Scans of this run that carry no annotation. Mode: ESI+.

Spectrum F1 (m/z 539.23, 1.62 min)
#1 277.786|66
#2 376.215|225
#3 377.017|999
#4 377.976|47
#5 388.816|58
#6 404.967|59
#7 419.126|58
#8 426.863|367
#9 428.027|299
#10 428.975|32
#11 446.049|99
#12 447.170|414
#13 515.448|79

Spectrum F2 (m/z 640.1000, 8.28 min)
#1 220.852|31
#2 227.990|38
#3 293.792|52
#4 337.935|49
#5 344.020|48
#6 350.844|38
#7 357.902|30
#8 415.977|142
#9 433.502|104
#10 434.169|142
#11 436.261|43
#12 499.905|97
#13 503.997|32
#14 531.806|121
#15 543.787|211
#16 546.728|44
#17 608.042|31
#18 622.005|999

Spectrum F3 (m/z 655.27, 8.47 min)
#1 210.021|169
#2 268.093|104
#3 294.082|100
#4 311.102|999
#5 327.805|173
#6 385.770|37
#7 448.849|40
#8 458.437|112
#9 480.957|21
#10 493.755|123
#11 613.243|173
#12 620.052|52
#13 637.051|75
#14 638.139|101

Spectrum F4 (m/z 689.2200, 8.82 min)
#1 210.218|235
#2 293.157|222
#3 294.121|77
#4 311.093|999
#5 323.215|102
#6 328.194|193
#7 629.015|280
#8 646.826|63
#9 647.981|126
#10 655.016|189
#11 670.663|336
#12 671.524|20

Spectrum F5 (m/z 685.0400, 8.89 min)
#1 358.393|46
#2 428.868|24
#3 527.358|38
#4 528.825|606
#5 624.934|144
#6 667.057|999

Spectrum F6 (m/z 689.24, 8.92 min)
#1 286.141|99
#2 293.077|30
#3 294.015|164
#4 310.087|56
#5 311.098|999
#6 328.105|170
#7 444.740|23
#8 491.141|172
#9 528.940|29
#10 532.017|43
#11 629.060|37
#12 630.284|36
#13 647.064|101
#14 654.021|113
#15 655.127|158
#16 670.049|43
#17 671.252|137
#18 672.192|179

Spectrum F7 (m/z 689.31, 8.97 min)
#1 268.088|92
#2 269.060|30
#3 276.095|72
#4 294.216|97
#5 311.093|999
#6 316.197|52
#7 328.129|93
#8 490.993|128
#9 504.146|37
#10 528.698|66
#11 530.750|66
#12 628.718|72
#13 647.055|67
#14 655.508|31
#15 656.159|42
#16 670.059|52
#17 671.269|184
#18 672.111|179

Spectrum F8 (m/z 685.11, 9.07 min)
#1 528.801|330
#2 624.930|107
#3 667.074|999

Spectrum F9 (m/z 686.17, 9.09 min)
#1 528.872|94
#2 529.952|260
#3 624.935|54
#4 667.102|287
#5 668.044|999

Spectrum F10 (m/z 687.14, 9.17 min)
#1 430.716|31
#2 502.737|33
#3 528.982|22
#4 529.975|28
#5 530.834|71
#6 626.771|118
#7 668.473|200
#8 669.172|999

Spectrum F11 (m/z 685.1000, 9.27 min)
#1 528.760|280
#2 588.185|22
#3 624.933|138
#4 667.078|999

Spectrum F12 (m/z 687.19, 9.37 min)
#1 529.938|52
#2 530.908|299
#3 626.999|113
#4 668.166|143
#5 669.107|999

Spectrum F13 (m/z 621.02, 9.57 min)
#1 465.987|25
#2 484.676|35
#3 526.712|26
#4 537.124|30
#5 539.000|149
#6 555.087|24
#7 557.082|256
#8 574.653|26
#9 603.004|999

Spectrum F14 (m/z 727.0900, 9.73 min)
#1 570.748|341
#2 667.118|38
#3 708.345|281
#4 709.104|999

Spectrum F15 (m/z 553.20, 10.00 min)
#1 268.940|43
#2 380.839|35
#3 420.816|39
#4 434.881|44
#5 450.967|22
#6 452.120|139
#7 453.057|55
#8 455.260|23
#9 464.079|22
#10 481.768|39
#11 489.040|221
#12 491.988|999
#13 493.102|138
#14 507.059|150
#15 516.987|202
#16 518.354|36
#17 534.513|40
#18 535.153|88

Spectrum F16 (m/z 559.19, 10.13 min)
#1 476.060|247
#2 476.978|78
#3 488.049|999
#4 489.036|172
#5 532.119|20

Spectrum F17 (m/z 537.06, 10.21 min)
#1 197.799|53
#2 206.129|139
#3 223.132|97
#4 224.110|71
#5 251.901|558
#6 268.812|424
#7 285.191|53
#8 285.842|544
#9 325.750|265
#10 354.433|94
#11 473.976|70
#12 492.058|120
#13 505.336|44
#14 519.006|999
#15 519.879|61
#16 520.729|111

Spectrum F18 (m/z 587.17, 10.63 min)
#1 419.832|128
#2 427.939|25
#3 428.933|25
#4 439.834|26
#5 458.883|23
#6 467.810|68
#7 475.942|235
#8 493.002|30
#9 494.953|25
#10 501.949|126
#11 521.116|123
#12 521.875|44
#13 539.020|999
#14 541.732|86
#15 542.910|114
#16 559.014|80
#17 569.043|761

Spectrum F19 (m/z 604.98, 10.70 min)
#1 511.088|21
#2 512.023|39
#3 513.013|33
#4 522.002|35
#5 523.082|32
#6 537.097|25
#7 538.143|106
#8 539.096|366
#9 540.098|999
#10 541.081|619
#11 585.944|73
#12 586.957|61

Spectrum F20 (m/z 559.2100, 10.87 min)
#1 405.028|51
#2 444.085|522
#3 445.117|109
#4 476.076|651
#5 477.125|158
#6 487.445|59
#7 488.045|999
#8 488.990|275
#9 501.891|22

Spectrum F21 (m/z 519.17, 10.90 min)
#1 294.909|165
#2 321.078|55
#3 364.946|121
#4 382.041|79
#5 390.213|64
#6 391.106|165
#7 407.950|912
#8 409.007|78
#9 433.013|140
#10 433.990|204
#11 435.892|272
#12 448.055|131
#13 474.915|173
#14 475.973|643
#15 485.045|73
#16 491.089|170
#17 501.130|999
#18 502.137|90

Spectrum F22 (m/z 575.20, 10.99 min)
#1 378.960|37
#2 418.057|521
#3 419.062|68
#4 461.940|999
#5 462.951|198
#6 491.993|286
#7 492.995|52

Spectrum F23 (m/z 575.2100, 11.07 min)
#1 378.918|30
#2 417.947|476
#3 418.979|71
#4 461.287|74
#5 461.966|999
#6 462.947|220
#7 491.945|334
#8 492.984|42

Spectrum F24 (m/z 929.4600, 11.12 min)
#1 369.947|44
#2 667.479|39
#3 704.573|30
#4 708.394|30
#5 726.187|648
#6 727.391|101
#7 733.125|30
#8 744.273|382
#9 745.197|88
#10 890.575|28
#11 911.294|999
#12 912.285|293

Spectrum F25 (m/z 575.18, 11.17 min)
#1 378.924|109
#2 417.974|715
#3 418.797|165
#4 443.987|44
#5 460.997|50
#6 461.958|999
#7 462.971|201
#8 486.939|24
#9 491.968|227
#10 492.702|103

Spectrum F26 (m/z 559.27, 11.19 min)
#1 381.070|42
#2 430.073|52
#3 444.160|50
#4 458.728|39
#5 474.093|93
#6 487.165|354
#7 488.066|244
#8 488.867|36
#9 502.059|58
#10 503.138|50
#11 512.964|38
#12 515.122|950
#13 516.107|395
#14 529.620|39
#15 531.144|999
#16 532.174|226
#17 541.137|195
#18 542.099|112

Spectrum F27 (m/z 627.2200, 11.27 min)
#1 520.123|59
#2 521.298|24
#3 523.896|32
#4 536.983|37
#5 538.924|22
#6 549.867|23
#7 555.048|109
#8 568.107|272
#9 579.228|28
#10 581.129|199
#11 583.062|999
#12 584.046|101
#13 599.068|281
#14 600.065|27
#15 609.087|566
#16 610.074|54

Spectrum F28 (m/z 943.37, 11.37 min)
#1 712.319|300
#2 713.319|65
#3 730.262|588
#4 731.328|126
#5 780.657|22
#6 808.470|26
#7 885.641|25
#8 925.292|999
#9 926.333|67

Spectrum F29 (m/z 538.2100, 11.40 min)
#1 270.862|55
#2 308.911|49
#3 326.810|32
#4 382.162|45
#5 382.823|35
#6 436.955|36
#7 448.019|48
#8 449.169|33
#9 453.262|29
#10 465.008|88
#11 465.844|104
#12 474.654|44
#13 491.178|46
#14 491.991|250
#15 501.102|86
#16 509.126|46
#17 519.004|999
#18 520.127|387

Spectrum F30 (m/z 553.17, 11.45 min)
#1 423.986|357
#2 425.142|26
#3 439.993|43
#4 451.930|55
#5 480.117|23
#6 481.037|141
#7 507.050|285
#8 508.026|34
#9 509.123|52
#10 517.105|22
#11 525.026|999
#12 535.042|948

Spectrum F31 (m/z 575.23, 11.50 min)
#1 379.247|40
#2 417.842|340
#3 443.855|64
#4 461.963|999
#5 462.952|187
#6 488.787|50
#7 492.062|132
#8 492.952|80
#9 502.743|138
#10 516.146|185
#11 517.222|95
#12 530.532|145
#13 531.166|956
#14 532.113|340
#15 546.902|253
#16 548.289|115
#17 557.104|756
#18 558.215|185

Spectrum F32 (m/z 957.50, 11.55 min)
#1 370.075|28
#2 708.405|74
#3 709.428|25
#4 726.383|550
#5 727.389|121
#6 744.357|632
#7 745.365|154
#8 939.346|999
#9 940.313|210

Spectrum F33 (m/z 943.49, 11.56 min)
#1 524.773|34
#2 600.453|21
#3 694.267|24
#4 711.174|32
#5 712.345|143
#6 727.143|41
#7 728.358|129
#8 729.256|179
#9 730.205|41
#10 827.046|22
#11 844.199|54
#12 901.329|125
#13 925.264|999
#14 926.237|85

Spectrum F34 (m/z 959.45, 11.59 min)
#1 709.305|55
#2 710.413|25
#3 726.461|111
#4 727.380|443
#5 728.389|126
#6 744.404|176
#7 745.333|637
#8 746.296|180
#9 940.330|999
#10 941.352|322

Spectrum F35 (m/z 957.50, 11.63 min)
#1 370.070|20
#2 708.324|57
#3 726.386|500
#4 727.398|73
#5 744.350|580
#6 745.373|130
#7 939.317|999
#8 940.363|146

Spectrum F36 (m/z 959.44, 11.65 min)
#1 709.450|51
#2 710.286|26
#3 726.418|135
#4 727.366|509
#5 728.384|118
#6 744.373|247
#7 745.339|767
#8 746.336|165
#9 940.353|999
#10 941.367|308

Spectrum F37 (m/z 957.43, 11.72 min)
#1 708.263|66
#2 726.333|556
#3 727.331|38
#4 744.286|596
#5 745.292|91
#6 939.332|999
#7 940.242|80

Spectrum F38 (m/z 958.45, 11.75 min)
#1 370.117|23
#2 708.312|71
#3 709.298|22
#4 726.353|371
#5 727.281|147
#6 744.293|640
#7 745.273|165
#8 939.325|999
#9 940.374|386

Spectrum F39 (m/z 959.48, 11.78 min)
#1 709.176|50
#2 710.206|35
#3 726.397|85
#4 727.344|193
#5 728.357|69
#6 744.307|202
#7 745.362|438
#8 746.341|129
#9 823.543|52
#10 940.277|999
#11 941.294|290

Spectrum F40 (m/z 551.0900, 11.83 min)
#1 258.984|52
#2 419.912|27
#3 421.835|74
#4 437.794|26
#5 449.908|50
#6 463.921|25
#7 466.422|22
#8 478.995|70
#9 505.031|141
#10 507.955|73
#11 523.023|669
#12 532.976|999

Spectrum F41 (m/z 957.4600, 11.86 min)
#1 369.744|27
#2 452.900|22
#3 708.314|51
#4 709.245|29
#5 726.340|485
#6 727.394|70
#7 744.266|686
#8 745.316|177
#9 840.152|26
#10 939.307|999
#11 940.291|118

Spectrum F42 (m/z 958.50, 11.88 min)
#1 370.057|37
#2 708.281|61
#3 726.363|406
#4 727.300|201
#5 744.294|999
#6 745.336|206
#7 823.158|39
#8 939.338|947
#9 940.328|538
#10 941.596|29

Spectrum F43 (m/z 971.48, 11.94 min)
#1 405.881|34
#2 553.295|31
#3 627.471|60
#4 664.845|23
#5 699.162|77
#6 707.744|45
#7 725.671|25
#8 726.286|387
#9 727.092|60
#10 744.315|460
#11 745.362|66
#12 757.790|36
#13 758.405|100
#14 818.356|32
#15 855.030|57
#16 872.458|21
#17 953.279|999
#18 954.378|126

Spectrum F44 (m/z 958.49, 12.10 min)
#1 709.075|28
#2 710.794|31
#3 726.287|298
#4 727.329|119
#5 728.274|22
#6 744.278|682
#7 745.379|176
#8 759.487|28
#9 822.816|34
#10 939.276|999
#11 940.283|428
#12 941.292|25

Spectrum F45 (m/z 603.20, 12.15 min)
#1 316.850|33
#2 401.956|23
#3 428.183|20
#4 445.970|764
#5 471.870|58
#6 489.928|999
#7 492.074|158
#8 521.940|27
#9 539.099|92
#10 559.093|699
#11 574.586|53
#12 585.013|39

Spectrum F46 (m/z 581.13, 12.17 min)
#1 337.036|84
#2 376.734|32
#3 423.884|48
#4 437.295|50
#5 445.141|23
#6 449.858|35
#7 451.805|23
#8 468.145|29
#9 470.389|88
#10 490.884|67
#11 516.914|91
#12 517.996|30
#13 525.181|31
#14 534.963|999
#15 535.984|360
#16 553.071|884
#17 554.015|157
#18 563.362|41

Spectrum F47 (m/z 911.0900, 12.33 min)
#1 319.861|118
#2 343.795|125
#3 369.705|202
#4 457.074|92
#5 497.753|75
#6 552.094|92
#7 663.250|201
#8 679.474|367
#9 680.195|999
#10 681.096|760
#11 697.730|419
#12 698.380|139
#13 703.328|117
#14 711.299|100
#15 761.071|81
#16 776.979|157
#17 892.560|256
#18 894.193|221

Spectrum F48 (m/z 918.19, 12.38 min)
#1 369.889|631
#2 385.779|67
#3 411.725|96
#4 431.702|242
#5 486.767|569
#6 500.947|235
#7 528.878|336
#8 533.183|105
#9 633.663|76
#10 639.920|130
#11 663.968|59
#12 691.981|325
#13 715.174|792
#14 733.104|999
#15 801.086|405
#16 819.097|410
#17 889.961|58
#18 899.964|264

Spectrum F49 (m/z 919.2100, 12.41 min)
#1 370.021|643
#2 431.761|115
#3 486.843|310
#4 501.038|166
#5 501.946|80
#6 528.973|510
#7 533.121|83
#8 649.911|58
#9 691.967|534
#10 692.781|92
#11 709.930|80
#12 715.034|753
#13 733.120|999
#14 734.123|143
#15 801.035|387
#16 819.073|376
#17 820.033|58
#18 900.138|241

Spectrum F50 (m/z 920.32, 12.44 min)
#1 370.012|999
#2 370.947|260
#3 372.220|318
#4 432.822|349
#5 487.128|391
#6 487.752|711
#7 488.994|257
#8 501.996|538
#9 529.871|550
#10 634.385|291
#11 664.910|237
#12 716.324|389
#13 734.236|322
#14 735.585|293
#15 784.225|286
#16 801.879|693
#17 849.943|241
#18 900.334|547

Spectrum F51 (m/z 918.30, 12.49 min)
#1 360.058|152
#2 369.751|236
#3 385.963|193
#4 431.711|264
#5 486.851|956
#6 500.521|169
#7 528.860|384
#8 645.461|204
#9 650.501|232
#10 691.792|276
#11 715.219|999
#12 722.082|269
#13 733.154|918
#14 737.084|174
#15 742.776|167
#16 800.934|423
#17 819.029|818
#18 890.194|191

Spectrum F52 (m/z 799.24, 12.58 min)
#1 310.946|29
#2 410.966|165
#3 491.045|22
#4 590.961|39
#5 599.036|292
#6 690.984|28
#7 698.980|999

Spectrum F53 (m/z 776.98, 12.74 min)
#1 310.960|108
#2 410.218|87
#3 410.953|999
#4 435.086|23
#5 542.971|29
#6 576.858|76
#7 677.051|129
#8 739.700|22
#9 744.797|29
#10 759.156|22

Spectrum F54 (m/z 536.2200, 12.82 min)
#1 197.853|204
#2 222.900|270
#3 268.860|540
#4 464.931|112
#5 489.970|999
#6 517.878|74

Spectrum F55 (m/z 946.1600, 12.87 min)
#1 369.862|624
#2 429.004|146
#3 440.083|72
#4 459.498|150
#5 487.107|63
#6 528.665|214
#7 580.041|999
#8 656.389|84
#9 667.954|128
#10 715.109|142
#11 719.994|219
#12 733.117|177
#13 738.269|64
#14 799.885|111
#15 810.979|84
#16 829.084|75
#17 847.180|190
#18 927.987|84

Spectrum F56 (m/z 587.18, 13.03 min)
#1 375.948|55
#2 419.979|161
#3 467.967|69
#4 476.013|289
#5 483.948|32
#6 495.028|45
#7 501.929|86
#8 503.968|21
#9 515.974|28
#10 521.177|80
#11 522.030|62
#12 539.064|999
#13 540.984|22
#14 541.953|76
#15 542.988|96
#16 559.006|83
#17 569.056|663

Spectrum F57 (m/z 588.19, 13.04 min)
#1 376.886|49
#2 419.947|67
#3 420.959|107
#4 468.966|62
#5 476.058|104
#6 477.005|258
#7 485.128|31
#8 503.033|64
#9 522.043|97
#10 523.067|73
#11 539.137|297
#12 540.088|999
#13 542.008|54
#14 543.022|127
#15 543.944|94
#16 560.010|135
#17 569.066|201
#18 570.066|769

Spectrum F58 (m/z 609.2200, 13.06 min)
#1 422.020|58
#2 523.893|70
#3 547.135|36
#4 550.060|60
#5 551.803|186
#6 552.767|26
#7 563.095|57
#8 564.906|99
#9 580.961|999
#10 581.896|82
#11 590.816|34

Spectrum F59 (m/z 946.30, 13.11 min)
#1 356.749|66
#2 369.935|431
#3 414.007|124
#4 459.909|118
#5 486.876|301
#6 511.146|88
#7 528.927|420
#8 533.079|130
#9 556.875|517
#10 603.008|57
#11 650.077|123
#12 668.083|211
#13 715.183|792
#14 719.963|611
#15 733.060|999
#16 828.997|513
#17 847.108|281
#18 928.127|212

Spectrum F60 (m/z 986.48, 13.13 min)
#1 656.256|54
#2 690.308|97
#3 708.318|180
#4 726.279|52
#5 754.211|46
#6 755.323|62
#7 773.318|999
#8 825.227|49
#9 851.175|34
#10 869.238|369
#11 871.330|55
#12 887.258|79
#13 924.234|21
#14 942.319|45
#15 968.300|367

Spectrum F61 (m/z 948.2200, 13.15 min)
#1 369.908|361
#2 371.004|315
#3 486.998|230
#4 487.865|330
#5 529.064|217
#6 529.988|254
#7 556.958|556
#8 557.944|436
#9 692.928|141
#10 715.235|280
#11 716.139|983
#12 720.007|434
#13 720.979|916
#14 733.242|418
#15 734.142|999
#16 830.046|727
#17 848.088|665
#18 928.982|430

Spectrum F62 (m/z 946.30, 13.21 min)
#1 369.917|620
#2 413.939|49
#3 441.909|64
#4 459.884|195
#5 486.885|379
#6 528.990|202
#7 533.007|51
#8 556.970|286
#9 650.046|113
#10 668.130|134
#11 686.091|45
#12 715.133|805
#13 719.892|230
#14 727.954|58
#15 733.095|999
#16 829.207|429
#17 846.943|524
#18 928.055|132

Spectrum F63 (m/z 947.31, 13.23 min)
#1 369.869|420
#2 459.793|149
#3 486.847|318
#4 528.912|118
#5 530.131|71
#6 556.896|129
#7 715.131|413
#8 716.319|110
#9 720.019|333
#10 721.000|67
#11 733.058|999
#12 738.175|90
#13 811.462|56
#14 829.024|310
#15 846.347|56
#16 846.971|259
#17 847.865|76
#18 928.081|130

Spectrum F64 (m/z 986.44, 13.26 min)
#1 399.167|26
#2 435.879|25
#3 656.129|59
#4 663.923|32
#5 690.196|56
#6 708.137|179
#7 726.070|40
#8 754.166|66
#9 771.007|25
#10 773.349|999
#11 840.907|21
#12 851.243|82
#13 869.240|203
#14 888.318|20
#15 941.960|58
#16 968.245|230

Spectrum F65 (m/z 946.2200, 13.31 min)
#1 369.962|453
#2 371.682|93
#3 414.139|55
#4 459.772|200
#5 486.827|675
#6 528.852|178
#7 532.958|143
#8 556.790|149
#9 666.091|82
#10 709.847|62
#11 715.128|999
#12 719.857|179
#13 733.113|922
#14 738.058|82
#15 829.162|455
#16 847.376|201
#17 927.546|170
#18 928.178|129

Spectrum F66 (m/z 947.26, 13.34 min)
#1 278.950|173
#2 369.963|369
#3 486.922|460
#4 528.868|349
#5 556.642|315
#6 557.249|136
#7 570.993|145
#8 650.033|125
#9 715.219|999
#10 719.984|382
#11 721.130|323
#12 732.521|251
#13 733.165|828
#14 734.153|232
#15 829.096|428
#16 846.853|142
#17 847.859|248
#18 927.970|234

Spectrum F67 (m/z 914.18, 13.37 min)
#1 278.830|177
#2 296.960|116
#3 369.823|999
#4 409.668|101
#5 468.982|103
#6 487.087|604
#7 528.890|660
#8 555.095|130
#9 556.875|423
#10 612.311|95
#11 683.135|605
#12 687.996|258
#13 701.071|773
#14 797.083|141
#15 815.125|552
#16 816.631|192
#17 838.013|132
#18 895.870|313

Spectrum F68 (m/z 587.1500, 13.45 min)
#1 373.940|30
#2 375.159|25
#3 401.917|26
#4 419.871|130
#5 467.874|56
#6 475.932|277
#7 502.151|55
#8 504.072|31
#9 505.175|37
#10 515.893|47
#11 521.212|126
#12 522.211|25
#13 539.014|999
#14 541.927|54
#15 542.915|74
#16 553.135|29
#17 558.974|90
#18 569.082|713

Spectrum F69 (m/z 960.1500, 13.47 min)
#1 358.798|183
#2 369.874|999
#3 473.731|199
#4 542.853|224
#5 549.959|283
#6 570.913|174
#7 650.135|200
#8 715.170|620
#9 723.293|227
#10 733.077|994
#11 751.582|250
#12 763.020|225
#13 787.225|187
#14 796.946|165
#15 842.962|494
#16 861.224|326
#17 897.151|167
#18 942.086|332

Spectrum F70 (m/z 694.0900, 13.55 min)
#1 460.887|214
#2 538.018|856
#3 581.966|999
#4 608.068|55
#5 667.317|102

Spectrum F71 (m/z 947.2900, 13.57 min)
#1 326.856|183
#2 356.949|222
#3 369.926|500
#4 459.959|335
#5 528.994|291
#6 530.966|181
#7 533.045|254
#8 556.830|656
#9 715.042|999
#10 719.874|531
#11 721.016|200
#12 733.113|584
#13 734.029|830
#14 782.279|198
#15 829.036|387
#16 847.157|265
#17 927.554|198
#18 928.714|440

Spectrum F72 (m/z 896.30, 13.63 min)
#1 369.888|666
#2 391.894|50
#3 410.038|152
#4 439.802|43
#5 483.081|91
#6 486.957|426
#7 529.081|189
#8 556.897|339
#9 599.977|87
#10 635.894|75
#11 660.082|48
#12 665.157|892
#13 670.048|557
#14 683.122|999
#15 778.978|298
#16 783.013|56
#17 797.082|306
#18 868.079|65

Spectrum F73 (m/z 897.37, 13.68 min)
#1 339.246|330
#2 369.894|619
#3 482.519|231
#4 486.756|685
#5 487.931|207
#6 556.260|271
#7 556.862|226
#8 600.061|228
#9 665.099|606
#10 666.206|455
#11 670.096|640
#12 683.182|999
#13 684.172|311
#14 716.578|288
#15 747.028|181
#16 780.078|161
#17 796.157|387
#18 868.485|182

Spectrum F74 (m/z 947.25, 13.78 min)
#1 369.753|367
#2 459.915|180
#3 486.928|145
#4 529.180|177
#5 539.776|98
#6 557.125|171
#7 715.198|999
#8 719.638|157
#9 728.335|134
#10 733.067|888
#11 734.123|181
#12 738.417|152
#13 794.553|218
#14 829.257|283
#15 830.116|152
#16 847.022|246
#17 848.288|156
#18 927.900|316

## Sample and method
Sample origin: Microcystis aeruginosa
Instrument: LCQ Classic
Study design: Metabolic profiles of Microcystis aeruginosa strains that produce or do not produce microcystin were compared. Runs are labelled MT, NT and WT with three replicates each, measured in duplicate injections.
Project: Microcystis aeruginosa
Repository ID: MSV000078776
